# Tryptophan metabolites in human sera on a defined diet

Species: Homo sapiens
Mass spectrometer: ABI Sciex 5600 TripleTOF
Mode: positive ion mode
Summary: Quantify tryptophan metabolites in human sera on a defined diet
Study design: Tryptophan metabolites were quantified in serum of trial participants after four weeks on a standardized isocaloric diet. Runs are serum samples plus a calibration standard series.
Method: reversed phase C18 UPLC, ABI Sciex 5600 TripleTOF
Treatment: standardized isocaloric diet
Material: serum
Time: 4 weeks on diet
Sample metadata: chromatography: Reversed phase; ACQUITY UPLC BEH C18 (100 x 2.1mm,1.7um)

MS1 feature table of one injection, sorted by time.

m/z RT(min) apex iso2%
253.168 12.42 6.0e2 -
171.118 12.42 5.7e2 -
477.353 12.42 5.5e2 -
366.267 12.42 5.2e2 -
235.193 12.42 5.1e2 -
266.201 12.42 2.4e2 -
414.318 12.42 2.3e2 -
311.274 12.42 2.1e2 -
277.174 12.42 1.7e2 -
291.189 12.42 1.5e2 -
282.311 12.46 4.8e2 -
306.237 12.46 4.5e2 -
169.138 12.46 1.3e2 -
207.196 12.50 8.8e2 -
189.183 12.50 4.7e2 -
483.351 12.50 3.9e2 -
294.237 12.50 3.1e2 -
219.197 12.54 6.6e2 -
281.205 12.54 6.2e2 -
497.332 12.54 6.1e2 -
363.304 12.54 5.0e2 -
237.211 12.54 4.8e2 -
200.185 12.54 4.0e2 -
492.376 12.54 3.9e2 -
201.185 12.54 3.8e2 -
251.263 12.54 2.3e2 -
269.278 12.54 2.2e2 -
220.202 12.54 1.8e2 -
445.420 12.54 1.7e2 -
409.270 12.54 1.7e2 -
123.127 12.54 1.5e2 -
459.348 12.54 1.4e2 -
241.206 12.57 6.2e2 -
364.325 12.57 6.0e2 -
376.293 12.57 4.9e2 -
223.193 12.57 3.7e2 -
309.202 12.57 2.6e2 -
261.161 12.57 1.9e2 -
212.189 12.57 1.3e2 -
368.283 12.65 6.2e2 -
225.173 12.65 5.7e2 -
371.363 12.65 4.3e2 -
90.514 12.65 1.3e2 -
136.124 12.69 4.1e2 -
183.157 12.69 2.6e2 -
179.124 12.69 1.8e2 -
265.171 12.73 7.3e2 -
328.286 12.73 4.5e2 -
370.301 12.73 2.9e2 -
330.301 12.73 2.6e2 -
223.156 12.73 1.9e2 -
100.965 12.73 1.7e2 -
290.241 12.77 8.2e2 -
262.283 12.77 5.7e2 -
271.220 12.77 4.6e2 -
241.136 12.77 3.5e2 -
235.155 12.77 3.2e2 -
462.336 12.77 3.2e2 -
349.236 12.77 3.1e2 -
222.170 12.77 2.8e2 -
185.134 12.77 2.0e2 -
441.344 12.77 1.7e2 -
147.130 12.77 1.7e2 -
324.327 12.80 8.0e2 -
181.141 12.80 5.4e2 -
80.055 12.80 4.1e2 -
351.326 12.80 3.5e2 -
293.206 12.80 2.2e2 -
253.207 12.80 2.2e2 -
123.091 12.80 1.2e2 -
53.847 12.80 1.0e2 -
407.370 12.84 7.7e2 -
124.098 12.84 5.6e2 -
255.186 12.84 5.4e2 -
277.247 12.84 5.2e2 -
466.350 12.84 5.1e2 -
184.092 12.84 4.5e2 -
371.358 12.84 4.4e2 -
456.406 12.84 3.8e2 -
305.192 12.84 3.4e2 -
323.182 12.84 2.9e2 -
337.238 12.84 2.7e2 -
340.312 12.84 2.5e2 -
150.142 12.84 2.4e2 -
161.148 12.84 2.3e2 -
319.229 12.84 2.2e2 -
187.079 12.84 1.6e2 -
97.962 12.84 1.4e2 -
252.260 12.88 7.9e2 -
279.263 12.88 6.8e2 -
108.089 12.88 4.2e2 -
359.367 12.88 3.3e2 -
396.286 12.88 2.3e2 -
69.049 12.88 2.0e2 -
377.786 12.88 1.2e2 -
351.025 12.92 7.2e2 -
195.157 12.92 5.9e2 -
383.337 12.92 5.8e2 -
155.121 12.92 5.3e2 -
171.118 12.92 4.4e2 -
126.973 12.92 4.3e2 -
428.310 12.92 3.5e2 -
337.204 12.92 3.5e2 -
118.096 12.92 3.5e2 -
121.111 12.92 3.3e2 -
114.101 12.92 3.2e2 -
153.142 12.92 3.2e2 -
355.152 12.92 2.4e2 -
123.127 12.92 1.9e2 -
269.204 12.96 3.7e2 -
351.256 12.96 3.0e2 -
371.862 12.96 2.3e2 -
391.827 12.96 1.8e2 -
497.403 13.00 2.3e2 -
234.116 13.00 1.8e2 -
369.234 13.00 1.7e2 -
465.302 13.03 8.4e2 -
203.200 13.03 6.2e2 -
267.186 13.03 5.2e2 -
209.212 13.03 4.2e2 -
163.127 13.03 2.3e2 -
378.305 13.03 1.6e2 -
119.096 13.07 7.9e2 -
399.817 13.07 7.1e2 -
241.215 13.07 6.2e2 -
478.386 13.07 6.0e2 -
250.243 13.07 3.6e2 -
479.389 13.07 3.3e2 -
335.260 13.07 3.3e2 -
332.258 13.07 3.3e2 -
251.228 13.07 3.0e2 -
321.243 13.07 2.9e2 -
371.143 13.07 2.8e2 -
233.215 13.07 2.3e2 -
380.293 13.07 2.3e2 -
428.317 13.07 2.3e2 -
317.319 13.07 2.2e2 -
319.227 13.07 2.2e2 -
384.872 13.07 1.9e2 -
355.300 13.07 1.9e2 -
398.809 13.07 1.8e2 -
365.272 13.07 1.8e2 -
251.156 13.07 1.7e2 -
235.157 13.07 1.6e2 -
231.201 13.07 1.5e2 -
335.221 13.07 1.5e2 -
322.309 13.07 1.5e2 -
169.138 13.07 1.2e2 -
294.240 13.07 1.2e2 -
447.327 13.11 7.7e2 -
469.340 13.11 7.0e2 -
491.360 13.11 5.8e2 -
249.210 13.11 5.3e2 -
412.827 13.11 4.9e2 -
291.190 13.11 4.8e2 -
295.262 13.11 2.2e2 -
177.145 13.11 1.5e2 -
394.308 13.11 1.1e2 -
299.292 13.15 1.5e2 -
239.262 13.15 1.3e2 -
243.185 13.19 6.6e2 -
400.818 13.19 3.4e2 -
444.849 13.19 3.1e2 -
425.816 13.19 3.1e2 -
313.179 13.19 2.9e2 -
453.330 13.19 2.9e2 -
111.126 13.19 2.3e2 -
467.368 13.19 2.2e2 -
357.307 13.23 9.0e2 -
438.352 13.23 8.3e2 -
403.295 13.23 8.2e2 -
213.171 13.23 4.6e2 -
199.189 13.23 3.7e2 -
399.311 13.23 3.7e2 -
282.277 13.23 3.2e2 -
356.333 13.23 2.8e2 -
423.285 13.23 2.8e2 -
265.207 13.23 2.6e2 -
255.223 13.23 2.3e2 -
253.170 13.23 2.0e2 -
295.222 13.23 2.0e2 -
449.345 13.23 1.9e2 -
493.369 13.23 1.8e2 -
283.206 13.23 1.7e2 -
279.124 13.23 1.6e2 -
208.190 13.23 1.4e2 -
165.107 13.23 1.3e2 -
345.185 13.23 1.3e2 -
339.223 13.26 3.2e2 -
452.428 13.26 3.1e2 -
313.185 13.26 3.0e2 -
309.240 13.26 2.5e2 -
351.218 13.26 2.0e2 -
443.377 13.30 9.0e2 24
421.391 13.30 8.0e2 -
251.192 13.30 7.6e2 -
426.313 13.30 6.0e2 -
221.176 13.30 5.1e2 -
371.365 13.30 4.4e2 -
473.358 13.30 3.5e2 -
